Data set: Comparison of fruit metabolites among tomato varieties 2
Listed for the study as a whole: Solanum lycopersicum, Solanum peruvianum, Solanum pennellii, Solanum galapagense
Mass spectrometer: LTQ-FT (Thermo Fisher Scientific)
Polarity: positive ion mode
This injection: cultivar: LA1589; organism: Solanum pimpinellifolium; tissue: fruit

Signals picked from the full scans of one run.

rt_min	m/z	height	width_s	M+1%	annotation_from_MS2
3.84	610.287	4.1e5	39	-
4.01	235.181	2.6e5	8	-
4.12	308.001	5.0e5	15	10
4.12	235.181	2.6e5	15	-
4.26	235.181	2.6e5	10	11
4.49	308.001	4.2e5	36	-
4.54	235.181	2.6e5	20	12
4.74	810.424	9.5e5	18	-
4.74	610.291	4.4e5	25	-
4.77	235.182	1.8e5	10	-
4.83	235.181	2.7e5	25	-
4.96	810.416	1.6e6	22	-
4.96	308.001	8.5e5	17	10
4.96	311.996	2.4e5	27	12
4.96	265.954	1.1e5	32	-
4.96	1101.712	1.1e5	20	-
4.96	267.951	9.4e4	13	-
4.99	810.932	5.0e5	8	-
4.99	235.182	1.9e5	5	26
4.99	311.998	1.1e5	8	25
5.02	308.002	4.2e5	5	-
5.05	235.180	2.7e5	7	-
5.14	811.430	2.9e5	16	-
5.17	609.288	8.4e5	9	37
5.17	310.000	3.3e5	9	-
5.20	308.001	4.9e5	38	-
5.23	235.181	4.0e5	55	-
5.82	311.996	1.4e5	32	-
6.13	810.419	9.9e5	63	90
6.13	610.287	4.4e5	61	-
6.13	235.181	3.1e5	24	-
6.21	649.219	5.5e5	8	28
6.24	325.112	5.8e6	10	11
6.24	487.166	1.9e5	13	18
6.24	204.087	1.1e5	6	-
6.27	355.124	1.0e5	8	-
6.27	505.177	8.9e4	11	-
6.29	667.230	1.4e5	13	30
6.35	235.180	1.3e5	8	-
6.35	222.097	9.0e4	8	-
6.41	810.414	1.2e5	13	80
6.44	381.079	1.9e5	25	11
6.46	723.194	1.4e5	23	18
6.46	269.086	1.1e5	8	-
6.49	276.119	1.4e5	11	-
6.49	832.291	9.6e4	13	31
6.49	618.234	8.7e4	6	-
6.51	231.134	1.6e5	5	-
6.54	458.186	7.6e5	8	19
6.54	157.097	2.0e5	7	-
6.54	800.300	1.7e5	8	28
6.54	685.238	1.6e5	13	24
6.54	1027.351	1.1e5	10	39
6.57	504.191	1.7e5	9	-
6.57	1185.394	1.1e5	10	-
6.57	343.123	9.6e4	25	12
6.60	501.166	9.9e4	10	-
6.60	360.149	9.7e4	21	-
6.63	522.147	1.1e5	7	-
6.68	138.055	2.8e5	6	13
6.68	275.102	2.3e5	5	-
6.68	222.097	1.4e5	10	-
6.71	335.063	4.3e5	5	10
6.71	677.178	2.8e5	8	26
6.71	593.191	2.1e5	8	20
6.74	235.180	1.7e5	21	-
6.76	335.064	2.1e5	10	20
6.79	543.132	1.5e5	7	-
6.85	378.035	2.5e5	47	-
6.85	235.180	2.1e5	25	-
6.85	810.413	1.7e5	18	76
6.89	571.234	8.8e4	9	-
6.98	277.103	1.1e5	8	-
7.00	244.093	2.3e6	4	-
7.00	256.082	4.0e5	6	-
7.00	566.182	3.6e5	4	-
7.02	348.070	1.2e6	6	10
7.02	599.193	1.8e5	6	-
7.02	664.115	1.4e5	6	-
7.04	440.176	4.1e5	6	18
7.04	630.180	3.9e5	5	24
7.04	308.093	1.3e5	11	-
7.07	308.091	2.1e6	9	10
7.07	615.173	1.1e5	6	-
7.07	366.284	9.9e4	10	-
7.19	235.180	1.4e5	5	-
7.27	235.180	1.8e5	9	17
7.39	235.180	1.6e5	7	-
7.44	235.180	1.8e5	17	-
7.55	380.031	9.5e4	70	16
7.58	235.180	1.9e5	11	14
7.60	810.913	1.7e5	81	49
7.66	609.280	4.0e5	643	-
7.68	235.180	1.9e5	12	17
7.76	810.411	2.0e5	79	-
7.84	235.181	1.6e5	13	-
8.08	235.180	1.8e5	8	-
8.16	235.180	1.8e5	7	-
8.36	235.180	1.9e5	26	-
8.53	234.061	1.1e5	12	-
8.62	210.061	9.5e4	16	-
8.76	235.180	1.6e5	21	-
8.87	210.061	9.6e4	14	-
8.90	235.181	1.4e5	12	17
8.93	234.061	1.8e5	28	-
8.96	210.061	9.3e4	10	-
9.07	235.180	1.6e5	12	-
9.13	234.061	1.0e5	15	-
9.39	235.180	1.9e5	20	-
9.50	235.180	1.9e5	36	15
9.64	380.032	9.0e4	126	-
9.79	244.093	1.6e5	9	6
9.93	308.091	2.6e6	5	11
9.93	348.070	5.6e5	7	-
9.93	189.069	1.1e5	5	-
9.93	148.043	1.1e5	7	-
9.96	500.117	3.0e5	5	-
9.96	308.094	1.1e5	7	-
10.02	235.181	1.5e5	7	-
10.05	171.076	1.7e5	10	-
10.08	234.061	2.3e5	16	9
10.08	210.061	8.7e4	7	-
10.13	322.076	6.0e5	9	11
10.13	234.061	2.4e5	12	9
10.13	385.061	9.7e4	11	11
10.13	193.034	9.5e4	12	-
10.20	322.077	5.6e5	7	12
10.22	259.093	1.9e5	7	-
10.22	171.076	1.8e5	25	-
10.28	259.092	2.4e5	8	10
10.39	259.092	1.9e5	11	-
10.49	235.180	1.7e5	16	-
10.69	235.180	1.7e5	25	17
10.72	259.092	1.1e5	8	-
10.87	259.092	6.8e5	13	9
10.90	171.076	2.5e5	13	8
10.96	171.077	1.8e5	9	-
11.18	235.181	1.8e5	8	-
11.31	235.180	1.8e5	49	-
11.38	235.181	1.8e5	8	-
11.48	364.065	1.1e5	8	-
11.60	182.081	9.6e4	7	-
11.72	286.103	3.1e5	5	-
11.72	245.077	2.4e5	7	-
11.72	182.081	2.0e5	12	7
11.72	223.107	1.6e5	14	10
11.78	448.180	1.5e5	7	-
11.81	398.201	2.6e5	7	-
11.86	319.149	7.7e5	10	13
11.86	173.128	7.4e5	11	10
11.97	235.180	1.5e5	6	-
11.97	188.055	1.2e5	11	-
12.02	223.107	6.6e5	8	13
12.05	369.128	1.3e6	8	15
12.05	182.081	7.2e5	6	8
12.05	556.176	2.1e5	8	23
12.08	319.150	5.4e5	9	13
12.08	235.180	1.5e5	16	-
12.10	188.055	2.4e5	8	-
12.10	268.103	1.6e5	6	-
12.10	506.197	1.2e5	8	-
12.13	319.149	6.0e5	8	11
12.13	356.137	2.9e5	6	-
12.13	455.151	1.3e5	6	-
12.18	268.104	9.0e5	8	10
12.18	370.152	9.3e4	8	-
12.21	173.128	9.8e5	11	8
12.21	174.131	8.9e4	7	-
12.24	173.127	1.2e5	8	-
12.24	173.129	1.0e5	10	-
12.24	132.102	9.6e4	10	-
12.29	235.180	1.5e5	8	-
12.46	284.098	4.2e6	7	3
12.46	567.190	6.6e5	7	20
12.46	285.102	3.9e5	7	9
12.46	567.182	1.0e5	7	-
12.49	235.180	1.8e5	15	-
12.60	464.158	3.1e5	7	21
12.63	235.180	1.9e5	10	14
12.63	480.153	1.1e5	9	22
12.86	376.037	3.1e5	376	-
12.89	538.127	2.8e5	10	19
12.89	812.275	1.8e5	12	32
12.95	277.092	1.4e6	11	11
12.95	553.177	1.9e5	7	21
12.95	294.118	1.7e5	10	11
13.04	277.093	2.4e5	11	-
13.04	235.181	2.1e5	9	13
13.13	380.032	8.7e4	27	-
13.16	342.141	1.0e5	9	-
13.28	812.274	3.6e5	9	31
13.34	380.032	9.4e4	27	19
13.37	370.153	2.0e5	7	13
13.42	542.201	4.5e5	8	20
13.42	434.147	9.5e4	6	13
13.45	650.222	1.3e5	8	-
13.45	434.148	9.2e4	5	14
13.59	374.108	9.9e4	7	-
13.62	235.181	2.2e5	7	16
13.65	666.217	1.3e5	11	25
13.70	650.222	2.9e5	6	25
13.72	380.148	9.6e5	8	14
13.75	235.180	2.4e5	13	-
13.75	810.414	2.2e5	449	-
13.77	680.233	1.7e5	7	32
13.86	235.181	2.0e5	9	-
13.92	235.180	2.2e5	14	16
13.95	286.074	1.0e5	7	-
13.97	272.095	1.7e5	5	11
14.00	272.095	1.8e5	7	10
14.03	235.180	2.4e5	12	-
14.09	580.169	1.4e5	7	-
14.15	235.181	1.9e5	10	-
14.15	382.170	1.7e5	7	-
14.18	547.248	5.4e5	8	28
14.21	166.087	1.6e5	13	-
14.23	207.112	3.1e6	10	1	C11H15N2O2+
14.23	166.086	1.9e6	5	9
14.26	208.116	3.8e5	6	-
14.26	166.085	1.2e5	8	-
14.29	166.086	1.7e6	7	10
14.31	207.113	1.1e6	7	2	C11H15N2O2+
14.31	610.283	1.5e5	422	-
14.34	394.164	9.6e4	7	-
14.37	359.103	1.1e5	7	-
14.40	302.105	1.3e5	8	-
14.40	286.074	9.5e4	8	-
14.42	272.095	3.2e5	8	11
14.42	235.180	2.6e5	10	15
14.42	810.915	1.9e5	370	-
14.63	380.032	9.1e4	13	-
14.69	235.180	2.5e5	14	13
14.75	302.105	2.0e5	11	-
14.78	376.038	3.3e5	113	-
14.81	251.139	2.3e5	5	10
14.84	235.180	2.8e5	23	-
14.84	295.139	2.1e5	7	-
14.84	281.159	1.5e5	9	-
14.84	589.270	1.3e5	7	-
14.90	718.201	2.6e5	7	30
14.90	281.159	1.4e5	13	-
14.99	291.107	3.6e5	7	12
15.02	517.155	1.0e5	7	-
15.05	291.108	1.9e5	11	22
15.08	718.200	6.3e5	9	32
15.17	822.302	2.1e5	11	36
15.28	458.159	9.0e5	6	19
15.34	394.164	3.1e5	10	-
15.36	235.180	2.7e5	24	15
15.39	718.201	2.7e5	10	32
15.45	380.032	9.6e4	51	-
15.48	488.169	4.8e5	9	21
15.56	595.223	1.7e5	9	25
15.65	380.033	9.4e4	9	17
15.68	376.038	3.4e5	68	-
15.68	235.180	2.8e5	19	-
15.71	363.092	2.8e5	7	13
15.73	235.181	2.5e5	12	-
15.79	904.264	2.7e5	7	40
15.96	904.265	3.3e5	7	38
15.99	457.155	1.8e5	7	-
15.99	598.234	9.4e4	9	-
16.02	376.039	3.5e5	11	-
16.02	380.032	9.8e4	16	-
16.14	904.264	3.2e5	7	37
16.14	575.254	2.4e5	9	22
16.21	376.039	3.4e5	8	-
16.21	235.180	2.9e5	17	14
16.21	811.417	1.1e5	128	-
16.21	380.032	9.3e4	7	-
16.36	205.097	1.2e6	5	3
16.39	593.233	1.8e5	7	-
16.39	775.211	1.0e5	6	-
16.42	205.097	3.0e6	6	11
16.42	246.124	1.6e6	8	14
16.42	409.187	3.0e5	5	-
16.42	547.192	1.8e5	8	-
16.44	246.123	1.3e6	10	18
16.44	813.291	9.0e5	6	36
16.47	205.097	1.4e6	7	24
16.47	649.297	4.0e5	7	32
16.50	773.214	5.7e5	9	34
16.50	376.039	3.1e5	7	-
16.50	445.207	2.1e5	7	-
16.59	407.159	1.0e5	7	-
16.61	265.154	7.4e5	6	-
16.61	380.032	1.0e5	41	16
16.64	265.155	6.8e5	6	-
16.70	689.229	1.8e5	7	-
16.70	362.145	1.6e5	10	14
16.76	609.240	2.9e5	9	29
16.79	376.038	3.5e5	17	16
16.79	235.180	3.2e5	36	15
16.79	295.165	9.8e4	7	-
16.87	177.167	1.9e5	5	-
16.90	556.148	1.1e6	9	24
16.90	235.181	2.6e5	8	15
16.90	556.139	1.8e5	9	-
16.90	325.149	1.0e5	8	-
16.96	378.035	3.4e5	285	14
16.96	411.113	3.2e5	7	12
16.96	543.156	1.9e5	7	-
16.96	684.235	1.2e5	7	-
17.05	376.038	3.6e5	23	-
17.08	597.182	2.7e5	7	26
17.08	387.093	2.4e5	9	14
17.11	235.181	3.1e5	22	13
17.11	474.261	8.9e4	9	-
17.14	556.149	1.9e6	9	25
17.14	556.139	2.9e5	9	22
17.17	295.129	8.7e4	7	-
17.20	757.219	1.7e6	7	35
17.26	413.202	1.3e5	7	-
17.29	597.182	5.4e5	8	27
17.29	435.129	2.2e5	8	-
17.32	549.255	3.3e5	8	27
17.35	343.102	8.8e5	10	15
17.35	685.198	5.1e5	8	29
17.39	611.161	1.5e5	10	-
17.39	411.114	1.2e5	10	-
17.45	761.250	6.6e5	8	35
17.45	202.134	1.3e5	8	-
17.48	202.134	1.2e5	8	-
17.48	161.107	1.1e5	8	-
17.51	597.182	6.1e5	7	27
17.51	435.129	2.8e5	9	23
17.51	377.108	1.7e5	8	15
17.57	377.108	1.6e5	7	16
17.57	487.193	1.3e5	7	-
17.61	235.181	3.0e5	43	-
17.70	772.451	9.8e5	7	39
17.70	614.803	9.5e5	7	64
17.70	1228.606	8.2e5	7	72
17.70	235.181	2.7e5	9	-
17.70	820.905	1.9e5	7	-
17.70	819.739	1.1e5	6	-
17.70	610.399	9.8e4	7	-
17.70	533.777	9.6e4	7	49
17.70	457.157	8.8e4	9	-
17.73	742.215	1.2e6	7	33
17.81	767.300	1.4e5	6	26
17.84	355.102	5.5e6	10	1
17.84	356.106	7.5e5	10	7
17.84	372.130	1.1e5	11	-
17.86	726.226	1.1e5	8	32
17.89	355.099	5.0e5	14	30
17.92	685.192	5.1e5	6	25
17.97	307.177	2.8e5	5	-
17.97	642.150	8.8e4	7	-
18.00	378.035	3.5e5	37	14
18.03	492.187	1.1e5	7	-
18.03	525.218	8.7e4	7	-
18.06	235.181	3.1e5	14	2
18.09	344.134	1.4e5	10	18
18.09	327.108	1.1e5	8	-
18.13	653.208	8.6e5	10	29
18.13	415.124	3.5e5	8	-
18.26	447.187	1.4e5	7	-
18.29	353.087	3.2e5	9	15
18.32	235.181	3.3e5	17	-
18.35	435.130	8.7e5	7	23
18.35	597.183	6.6e5	9	26
18.35	435.124	1.4e5	7	-
18.38	615.306	1.3e5	7	-
18.38	1228.617	1.1e5	12	70
18.41	934.405	1.6e5	6	-
18.44	814.466	1.0e6	8	41
18.44	635.811	9.9e5	8	65
18.44	1270.627	6.0e5	6	70
18.44	609.287	2.3e5	14	32
18.44	457.159	1.7e5	9	-
18.48	614.806	3.8e5	12	-
18.48	772.455	3.5e5	12	36
18.51	623.810	1.1e6	9	60
18.51	790.463	9.6e5	9	39
18.51	847.908	2.1e5	11	-
18.51	628.409	1.6e5	9	-
18.51	447.188	1.4e5	9	-
18.51	542.784	1.1e5	7	-
18.51	451.126	1.1e5	11	-
18.59	355.103	9.4e4	11	-
18.62	373.114	9.1e4	8	-
18.66	235.181	3.4e5	19	15
18.66	387.202	2.9e5	8	-
18.69	431.119	1.2e5	8	-
18.73	613.178	1.4e5	8	-
18.73	451.124	1.3e5	8	-
18.87	429.103	1.0e5	10	-
18.99	235.181	3.2e5	13	-
18.99	716.835	1.4e5	13	60
18.99	595.168	1.0e5	7	-
19.02	695.367	9.6e5	7	37
19.02	415.124	1.3e5	7	-
19.05	743.205	1.8e6	7	36
19.08	635.809	3.0e5	7	63
19.08	814.463	2.9e5	11	41
19.08	1270.618	1.2e5	7	55
19.15	716.835	7.3e5	8	74
19.15	976.515	6.8e5	8	47
19.15	235.181	3.5e5	27	14
